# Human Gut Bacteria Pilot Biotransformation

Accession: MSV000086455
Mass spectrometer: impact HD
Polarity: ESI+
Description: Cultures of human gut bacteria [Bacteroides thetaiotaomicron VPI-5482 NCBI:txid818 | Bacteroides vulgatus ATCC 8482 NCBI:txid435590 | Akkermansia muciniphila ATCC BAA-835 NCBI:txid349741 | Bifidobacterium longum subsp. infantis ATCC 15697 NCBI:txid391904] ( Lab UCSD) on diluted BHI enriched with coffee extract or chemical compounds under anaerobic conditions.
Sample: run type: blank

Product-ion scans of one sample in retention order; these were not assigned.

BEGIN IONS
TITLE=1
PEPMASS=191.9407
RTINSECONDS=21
72.880 9
83.004 9
90.896 5
98.925 9
108.992 5
110.026 28
110.997 4
112.946 5
122.998 22
132.916 12
134.954 5
138.025 100
140.919 5
148.934 7
150.930 23
152.963 4
172.939 5
176.948 6
END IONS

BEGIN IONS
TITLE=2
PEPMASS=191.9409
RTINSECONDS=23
83.006 9
90.896 5
104.911 4
108.993 4
110.024 29
120.967 4
122.999 17
130.922 4
132.917 14
137.932 4
137.965 4
138.027 100
142.916 5
148.936 6
150.931 10
END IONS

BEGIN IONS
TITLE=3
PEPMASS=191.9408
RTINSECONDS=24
70.883 4
83.005 9
90.897 7
98.925 5
101.902 4
110.025 25
123.000 17
130.920 5
132.917 11
138.026 100
142.916 8
150.932 10
166.951 5
END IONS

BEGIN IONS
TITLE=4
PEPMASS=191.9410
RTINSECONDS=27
80.990 5
83.005 6
90.895 7
110.024 36
122.998 24
126.020 6
132.918 12
138.026 100
150.931 11
158.937 4
END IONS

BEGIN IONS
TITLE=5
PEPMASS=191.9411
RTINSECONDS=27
72.879 8
83.006 8
90.894 4
98.923 11
108.991 8
110.025 34
116.944 6
122.998 18
130.919 4
132.916 10
138.025 100
142.915 5
150.931 11
END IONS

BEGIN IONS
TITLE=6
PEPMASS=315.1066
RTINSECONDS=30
84.027 2
98.926 17
104.986 28
105.989 11
116.940 5
129.056 2
134.953 6
149.022 100
150.024 7
152.969 3
176.956 7
177.958 3
194.969 9
233.040 3
252.946 3
257.038 3
274.958 9
292.967 9
END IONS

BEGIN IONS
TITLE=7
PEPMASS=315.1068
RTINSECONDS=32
98.925 21
104.985 39
110.021 4
116.940 11
118.040 3
134.956 6
148.969 3
149.021 100
150.024 5
176.957 8
178.971 3
194.967 7
197.948 3
212.981 5
214.991 3
256.942 8
274.956 3
292.966 15
END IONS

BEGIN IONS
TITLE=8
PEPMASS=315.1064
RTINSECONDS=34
98.925 22
104.985 38
105.989 7
116.942 18
134.957 5
149.021 100
150.023 7
172.910 5
176.957 8
194.970 18
212.987 6
252.943 3
256.943 3
274.953 7
292.965 11
END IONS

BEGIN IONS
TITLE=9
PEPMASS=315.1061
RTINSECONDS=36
84.027 3
98.925 30
104.986 52
105.991 3
109.054 3
116.941 10
134.955 6
149.021 100
150.026 7
150.973 3
154.903 3
176.959 5
194.968 9
199.968 2
212.984 4
215.034 3
274.952 7
292.963 5
END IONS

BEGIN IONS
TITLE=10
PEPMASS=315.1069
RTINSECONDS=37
98.924 15
104.985 21
105.989 5
116.941 9
134.955 6
149.021 100
150.022 9
151.029 2
152.970 5
172.908 2
176.953 6
194.968 11
196.885 3
212.984 3
214.999 2
234.989 3
274.957 11
292.966 11
END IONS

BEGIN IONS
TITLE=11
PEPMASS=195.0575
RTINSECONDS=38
68.986 2
70.900 3
72.879 5
83.006 6
90.895 4
100.894 3
108.992 3
110.025 25
111.938 2
122.999 12
132.917 23
138.026 100
139.027 6
142.914 5
150.931 17
155.936 3
195.057 30
END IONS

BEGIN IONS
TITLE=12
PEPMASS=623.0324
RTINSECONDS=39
289.926 4
331.939 8
351.947 6
393.960 16
413.967 11
415.965 12
455.981 16
457.977 4
475.987 19
477.984 29
540.003 83
541.004 10
558.014 28
623.032 100
END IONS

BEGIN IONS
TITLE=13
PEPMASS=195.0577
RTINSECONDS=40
70.900 4
72.880 5
83.006 8
90.896 7
108.993 4
110.025 20
111.937 2
122.999 14
130.922 2
132.917 23
138.026 100
139.028 6
142.915 6
148.937 2
150.932 18
168.945 3
173.950 3
195.058 28
END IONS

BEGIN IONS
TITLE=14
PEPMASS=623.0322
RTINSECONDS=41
289.923 4
331.937 7
351.947 6
353.942 4
393.960 14
413.969 9
415.963 9
455.981 15
457.976 4
475.988 15
477.983 29
540.002 81
541.006 8
558.015 28
623.032 100
END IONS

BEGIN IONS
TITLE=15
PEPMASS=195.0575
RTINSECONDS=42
70.900 2
72.880 5
83.006 6
88.916 2
90.895 9
108.992 2
110.024 25
122.999 15
132.916 20
138.026 100
139.029 6
142.916 5
148.934 3
150.931 24
168.944 4
173.951 2
195.057 28
END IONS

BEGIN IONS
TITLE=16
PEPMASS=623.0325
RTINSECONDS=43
289.924 5
331.938 7
351.946 8
353.944 4
393.960 17
413.967 10
415.964 12
455.980 17
475.986 18
477.982 32
540.003 89
541.005 9
558.015 30
623.031 100
END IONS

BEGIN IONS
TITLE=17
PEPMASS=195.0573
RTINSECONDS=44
70.900 3
72.880 3
83.006 5
90.897 5
108.993 5
110.024 31
111.938 2
122.999 15
132.917 20
138.026 100
139.028 5
142.913 6
150.930 22
168.946 3
173.952 2
195.058 32
END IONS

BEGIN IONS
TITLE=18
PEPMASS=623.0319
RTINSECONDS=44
289.925 4
331.938 7
351.946 5
393.960 14
395.955 5
413.968 10
415.962 12
455.981 14
457.977 5
475.989 17
477.984 32
540.003 83
541.007 9
558.015 31
623.032 100
END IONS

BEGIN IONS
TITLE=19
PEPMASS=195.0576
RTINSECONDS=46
70.900 4
72.881 5
83.007 7
90.894 6
100.895 2
108.991 3
110.024 25
122.999 18
130.921 2
132.917 19
138.026 100
139.028 8
142.916 4
150.931 24
155.937 3
168.944 4
195.057 35
END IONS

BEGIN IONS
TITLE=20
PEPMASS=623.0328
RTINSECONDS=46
287.928 4
289.923 5
331.939 9
351.947 6
353.941 4
393.960 17
413.968 10
415.963 13
455.979 13
457.977 5
475.989 16
477.984 32
540.004 81
541.004 10
558.014 30
623.032 100
END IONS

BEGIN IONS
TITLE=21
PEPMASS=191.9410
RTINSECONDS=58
72.880 6
88.900 4
98.925 5
110.025 23
122.997 10
130.921 6
132.918 11
138.026 100
142.912 5
148.930 5
150.930 20
167.936 5
END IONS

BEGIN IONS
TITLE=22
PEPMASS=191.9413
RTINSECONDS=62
72.880 3
83.007 8
98.925 3
108.993 5
110.024 28
116.941 3
122.999 12
130.919 6
132.916 14
135.884 3
138.025 100
140.974 3
148.938 7
150.932 11
161.057 3
END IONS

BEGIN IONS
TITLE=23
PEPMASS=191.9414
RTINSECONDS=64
70.900 5
83.005 13
110.026 18
116.942 8
122.998 23
130.961 6
132.916 14
134.952 5
138.025 100
148.934 12
150.930 10
END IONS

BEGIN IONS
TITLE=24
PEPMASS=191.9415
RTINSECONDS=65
83.006 5
101.901 4
107.002 5
108.992 7
110.025 20
116.944 6
122.998 10
130.922 10
132.918 23
138.026 100
142.914 7
148.936 6
150.929 15
168.946 5
END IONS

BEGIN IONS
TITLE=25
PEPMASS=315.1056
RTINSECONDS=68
98.926 10
104.986 33
116.941 8
134.954 4
149.021 100
150.025 6
151.030 3
170.964 3
173.969 3
176.957 7
190.934 2
194.970 10
212.988 3
250.950 3
252.951 4
256.941 5
274.952 7
292.969 6
END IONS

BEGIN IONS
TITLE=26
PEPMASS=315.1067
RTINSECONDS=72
95.035 2
98.926 11
104.986 44
116.940 8
134.954 8
149.021 100
150.025 10
151.025 3
176.957 11
183.997 3
194.969 10
212.986 5
274.957 8
292.970 6
END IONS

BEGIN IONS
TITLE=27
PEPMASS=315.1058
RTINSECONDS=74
98.926 20
104.985 44
105.990 5
116.940 5
134.955 5
149.022 100
150.025 8
170.980 3
190.921 3
194.973 5
212.984 4
250.947 3
256.942 3
257.044 3
271.041 2
274.958 7
292.967 12
END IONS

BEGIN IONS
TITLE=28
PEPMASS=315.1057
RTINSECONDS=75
98.925 20
104.985 46
116.941 12
134.954 9
149.021 100
150.027 13
152.967 3
176.957 8
179.933 3
194.970 8
196.963 3
212.982 7
250.948 3
274.954 6
292.965 13
END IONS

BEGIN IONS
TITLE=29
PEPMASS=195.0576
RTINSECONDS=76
72.879 3
83.006 5
90.896 6
108.992 3
110.024 27
123.000 12
130.921 2
132.916 18
138.026 100
139.028 6
142.915 5
148.936 2
150.931 20
168.946 2
195.057 31
END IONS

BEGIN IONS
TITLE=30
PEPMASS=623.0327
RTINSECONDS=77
289.926 4
331.938 8
351.946 6
353.943 4
393.958 17
413.967 10
415.964 11
455.980 14
457.978 6
475.988 17
477.983 33
540.003 78
541.006 8
558.013 27
623.032 100
END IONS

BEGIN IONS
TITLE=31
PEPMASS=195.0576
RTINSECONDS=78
72.880 5
83.007 8
90.896 5
108.993 5
110.024 22
111.008 3
111.938 3
123.000 13
130.920 3
132.917 15
138.026 100
139.030 4
142.915 5
148.935 3
150.930 20
155.936 2
195.058 25
END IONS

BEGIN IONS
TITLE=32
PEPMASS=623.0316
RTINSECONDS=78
289.924 5
331.940 8
351.947 7
393.961 16
413.967 11
415.963 14
455.982 14
457.975 5
475.988 19
477.983 32
478.983 4
540.003 85
541.005 10
558.013 28
623.032 100
END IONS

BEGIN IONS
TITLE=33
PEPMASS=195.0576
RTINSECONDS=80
72.880 2
83.006 8
90.895 4
108.991 3
110.024 27
122.999 10
130.921 3
132.917 19
138.026 100
139.030 4
142.914 4
150.931 17
168.945 3
195.058 25
END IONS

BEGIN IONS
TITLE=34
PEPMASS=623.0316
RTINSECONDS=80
289.925 4
331.939 9
351.947 5
353.944 4
393.962 15
395.958 4
413.968 10
415.965 12
455.981 14
475.987 17
477.984 35
478.984 4
540.003 81
541.007 8
558.015 29
623.031 100
END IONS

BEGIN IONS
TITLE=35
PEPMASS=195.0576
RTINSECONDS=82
68.985 2
70.901 3
72.880 3
83.006 7
90.895 4
108.993 4
110.024 25
111.009 2
123.000 14
132.917 16
138.026 100
139.028 5
142.915 5
150.931 17
173.951 3
195.058 25
END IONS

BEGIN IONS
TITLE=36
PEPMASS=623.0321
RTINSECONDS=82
289.925 4
331.938 7
351.948 6
353.941 4
393.961 15
413.967 12
415.963 12
455.980 13
457.976 5
475.987 15
477.984 30
540.003 82
541.005 9
558.013 29
623.032 100
END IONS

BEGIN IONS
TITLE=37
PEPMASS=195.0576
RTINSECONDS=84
70.900 3
72.879 3
83.006 9
90.896 6
100.895 3
108.993 3
110.025 27
122.999 12
132.917 15
138.026 100
139.028 6
142.914 5
150.930 19
168.945 3
195.058 29
END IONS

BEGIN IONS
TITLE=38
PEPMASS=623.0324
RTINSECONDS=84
287.928 4
289.925 4
291.919 4
331.938 7
351.947 7
393.959 15
413.968 9
415.964 10
455.980 15
475.988 18
477.984 29
540.003 80
541.005 8
558.015 29
559.016 4
623.032 100
END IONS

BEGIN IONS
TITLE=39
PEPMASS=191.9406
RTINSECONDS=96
83.007 12
110.024 41
123.000 8
130.922 5
132.920 12
136.060 4
138.025 100
148.935 7
148.976 4
174.057 5
END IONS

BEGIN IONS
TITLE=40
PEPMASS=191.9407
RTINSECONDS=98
68.985 5
83.006 8
90.896 10
98.923 4
108.991 5
110.026 14
123.000 18
132.916 6
138.026 100
150.931 8
END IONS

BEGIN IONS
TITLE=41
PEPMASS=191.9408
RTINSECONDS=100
68.985 5
83.006 6
90.898 8
98.928 4
108.992 4
110.024 32
122.999 15
132.917 7
138.026 100
142.916 6
148.934 7
148.973 4
150.932 16
END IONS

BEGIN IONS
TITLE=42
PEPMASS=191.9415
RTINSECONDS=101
68.986 5
70.901 4
81.998 4
83.010 5
90.897 9
108.995 6
110.024 33
116.940 4
122.999 13
132.918 14
138.026 100
150.933 7
157.926 4
180.032 4
END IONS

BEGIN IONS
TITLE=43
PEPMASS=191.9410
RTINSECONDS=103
98.925 5
108.990 4
110.024 28
123.000 13
126.016 4
132.916 6
138.025 100
138.977 4
142.916 8
150.937 5
END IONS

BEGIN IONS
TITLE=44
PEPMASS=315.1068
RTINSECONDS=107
98.926 26
104.985 41
105.991 3
110.021 3
116.942 9
134.955 3
142.914 4
149.022 100
150.025 13
150.932 3
152.973 3
176.963 5
194.968 10
240.975 3
274.959 7
292.968 16
END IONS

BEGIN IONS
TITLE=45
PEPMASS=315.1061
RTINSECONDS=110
98.924 20
104.986 40
116.943 5
132.917 3
134.955 7
144.978 3
148.988 3
149.022 100
150.025 17
152.973 8
172.911 3
176.956 12
194.967 7
212.981 6
252.944 4
257.027 4
274.958 8
292.965 5
END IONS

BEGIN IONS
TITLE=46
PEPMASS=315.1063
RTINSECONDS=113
98.926 10
104.985 41
105.988 6
116.941 8
134.957 10
149.021 100
150.024 8
152.971 4
174.990 3
176.962 5
194.971 7
212.986 4
216.977 3
256.943 3
274.955 11
292.969 8
294.942 3
END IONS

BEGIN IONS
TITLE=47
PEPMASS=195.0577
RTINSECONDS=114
70.899 2
72.879 5
83.007 6
90.896 7
108.993 4
110.025 20
122.999 10
132.917 15
138.026 100
139.031 5
142.915 4
150.930 22
155.939 2
195.057 26
END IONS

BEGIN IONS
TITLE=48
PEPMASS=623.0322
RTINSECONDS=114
331.939 6
351.946 7
393.960 16
413.968 10
415.962 10
455.981 14
457.976 5
475.987 19
477.983 29
540.002 82
541.006 8
558.016 25
623.032 100
END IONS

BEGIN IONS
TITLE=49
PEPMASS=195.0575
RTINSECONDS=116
70.900 3
72.880 5
83.006 9
90.896 4
100.895 2
108.992 2
110.025 32
111.938 2
123.000 13
132.917 15
138.026 100
139.029 10
142.915 3
148.935 3
150.931 23
168.947 2
195.058 31
END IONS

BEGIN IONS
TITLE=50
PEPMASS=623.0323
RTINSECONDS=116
287.930 4
289.924 4
331.939 9
351.947 7
353.942 4
393.960 19
413.968 11
415.963 12
455.981 15
457.977 6
475.988 18
477.984 33
540.003 89
541.007 9
558.015 31
623.032 100
END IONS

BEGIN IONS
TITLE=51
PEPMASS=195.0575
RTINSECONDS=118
72.880 4
80.992 2
83.006 5
88.915 2
90.895 6
108.910 3
108.992 4
110.025 25
122.998 12
132.917 19
138.026 100
139.029 5
142.916 4
150.930 18
168.946 4
195.058 30
END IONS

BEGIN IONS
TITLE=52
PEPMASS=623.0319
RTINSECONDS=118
289.923 6
331.938 8
351.948 7
353.942 4
393.960 17
413.967 10
415.964 12
455.979 15
457.978 5
475.988 16
477.984 33
540.003 85
541.006 10
558.014 31
623.031 100
END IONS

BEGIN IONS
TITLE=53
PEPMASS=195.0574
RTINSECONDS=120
68.986 3
72.880 3
83.005 4
90.896 6
108.993 4
110.024 23
122.999 11
132.917 12
138.026 100
139.029 4
142.915 4
150.931 13
155.938 2
195.058 28
END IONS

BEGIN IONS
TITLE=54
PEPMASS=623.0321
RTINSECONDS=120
289.923 4
331.939 7
351.947 6
353.944 4
393.960 16
413.966 12
415.963 10
455.981 14
457.975 5
475.987 18
477.984 31
540.003 81
541.005 9
558.014 29
623.032 100
END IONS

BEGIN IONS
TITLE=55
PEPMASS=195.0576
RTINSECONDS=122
70.899 3
72.880 3
83.007 5
90.895 7
98.925 2
108.993 3
110.024 25
122.998 18
132.917 17
138.026 100
139.028 8
142.914 4
148.935 2
150.932 21
168.946 3
195.057 28
END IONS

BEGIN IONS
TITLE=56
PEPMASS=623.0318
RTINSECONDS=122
331.940 8
351.947 5
353.943 4
393.961 17
413.967 8
415.964 12
455.980 15
457.977 6
475.986 17
477.983 31
540.003 80
541.006 9
558.014 30
623.032 100
END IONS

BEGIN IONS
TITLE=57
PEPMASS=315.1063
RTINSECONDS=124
98.926 15
101.902 2
104.986 41
105.989 4
110.025 6
116.942 7
134.953 6
149.022 100
150.021 3
152.974 3
156.040 2
176.956 2
194.970 7
212.992 3
274.955 4
290.930 3
292.968 7
END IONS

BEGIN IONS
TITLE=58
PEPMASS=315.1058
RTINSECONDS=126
98.927 13
104.985 40
105.989 5
110.023 6
116.940 11
129.058 3
134.956 4
149.021 100
150.024 12
194.969 7
195.973 3
212.987 4
256.943 7
274.958 9
292.968 11
END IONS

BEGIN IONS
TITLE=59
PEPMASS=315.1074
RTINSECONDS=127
98.926 21
104.985 41
116.942 12
129.060 3
132.916 3
134.955 5
149.021 100
150.023 9
152.957 3
156.043 3
175.948 3
176.959 8
178.956 3
194.970 13
212.980 3
256.945 4
274.958 5
292.972 3
END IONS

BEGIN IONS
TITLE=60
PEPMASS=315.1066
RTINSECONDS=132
84.026 2
98.925 17
104.986 41
116.940 4
132.919 3
134.954 4
149.021 100
150.025 6
176.954 5
194.966 4
212.982 4
256.944 4
274.952 3
292.967 12
END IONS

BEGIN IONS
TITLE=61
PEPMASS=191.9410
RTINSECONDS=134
68.983 4
72.879 9
83.006 11
110.025 30
122.999 14
132.917 7
138.026 100
142.913 4
150.929 10
END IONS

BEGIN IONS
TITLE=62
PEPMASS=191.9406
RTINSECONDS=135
108.992 7
110.024 28
122.999 8
132.917 10
138.026 100
150.929 4
END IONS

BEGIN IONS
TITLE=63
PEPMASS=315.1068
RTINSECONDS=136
98.926 19
104.985 36
105.989 5
110.025 9
116.942 5
134.953 3
138.965 2
149.022 100
150.028 8
152.968 5
176.955 11
194.971 7
274.956 5
292.969 5
END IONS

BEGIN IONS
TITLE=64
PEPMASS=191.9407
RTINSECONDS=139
83.009 7
98.926 7
100.895 4
108.004 6
110.024 17
123.000 13
132.917 13
138.026 100
148.935 5
150.931 15
END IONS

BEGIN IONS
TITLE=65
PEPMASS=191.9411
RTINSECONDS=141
83.005 7
108.992 5
110.025 41
122.998 12
132.914 8
138.025 100
148.931 8
150.932 10
END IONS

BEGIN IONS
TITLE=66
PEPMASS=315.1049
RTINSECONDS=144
70.007 4
84.029 3
86.043 4
98.926 15
104.986 36
105.988 8
110.024 6
116.940 9
129.060 5
134.958 4
149.021 100
150.024 12
156.043 5
176.955 9
194.971 6
233.048 5
256.943 3
292.965 6
END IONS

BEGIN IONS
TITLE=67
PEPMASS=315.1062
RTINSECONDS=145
83.995 4
84.028 5
98.926 8
104.985 40
105.989 5
110.023 9
112.045 3
116.940 4
129.059 6
134.957 7
149.022 100
150.025 13
194.969 5
195.056 4
212.984 5
256.943 4
274.956 4
292.969 7
END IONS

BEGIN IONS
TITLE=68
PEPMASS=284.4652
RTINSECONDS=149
70.006 11
95.011 8
98.926 10
110.026 100
111.028 7
112.041 8
116.023 12
155.054 8
156.040 59
169.066 11
185.070 14
199.091 8
211.091 23
217.079 9
228.119 14
231.100 7
235.094 42
266.156 7
END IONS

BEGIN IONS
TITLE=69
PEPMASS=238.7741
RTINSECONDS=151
98.926 100
104.986 5
110.025 24
115.040 4
116.026 5
116.940 56
134.956 30
152.035 4
152.969 9
158.961 7
167.038 4
175.996 4
176.959 10
190.067 4
194.969 10
211.091 13
212.092 4
214.999 5
END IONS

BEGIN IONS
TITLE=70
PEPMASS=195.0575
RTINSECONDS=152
83.006 8
90.895 5
108.992 5
110.024 23
111.008 2
111.027 3
122.999 16
132.917 14
138.026 100
139.031 5
142.915 4
150.930 15
195.057 24
END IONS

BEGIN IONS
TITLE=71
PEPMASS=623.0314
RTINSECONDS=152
289.925 4
331.940 6
351.948 6
353.941 5
393.960 17
413.967 9
415.962 10
455.980 14
457.973 5
475.987 16
477.984 31
478.980 4
540.003 83
541.005 10
558.014 31
623.032 100
END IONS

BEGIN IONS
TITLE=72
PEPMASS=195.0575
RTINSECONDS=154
72.880 3
83.006 5
90.895 3
108.992 5
110.025 22
122.999 16
132.916 13
138.026 100
139.029 6
150.931 9
155.936 2
195.058 22
END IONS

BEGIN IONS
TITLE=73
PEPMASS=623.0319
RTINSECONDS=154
289.925 4
331.938 7
351.947 7
353.942 4
393.959 14
413.969 12
415.964 11
455.980 15
457.978 5
475.987 16
477.983 30
540.003 80
541.008 9
558.015 30
623.033 100
END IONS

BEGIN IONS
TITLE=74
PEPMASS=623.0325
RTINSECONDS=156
289.925 5
331.939 8
351.947 5
393.960 13
413.970 10
415.964 10
455.980 12
457.978 5
475.987 18
477.983 30
540.003 84
541.006 8
558.015 30
623.032 100
END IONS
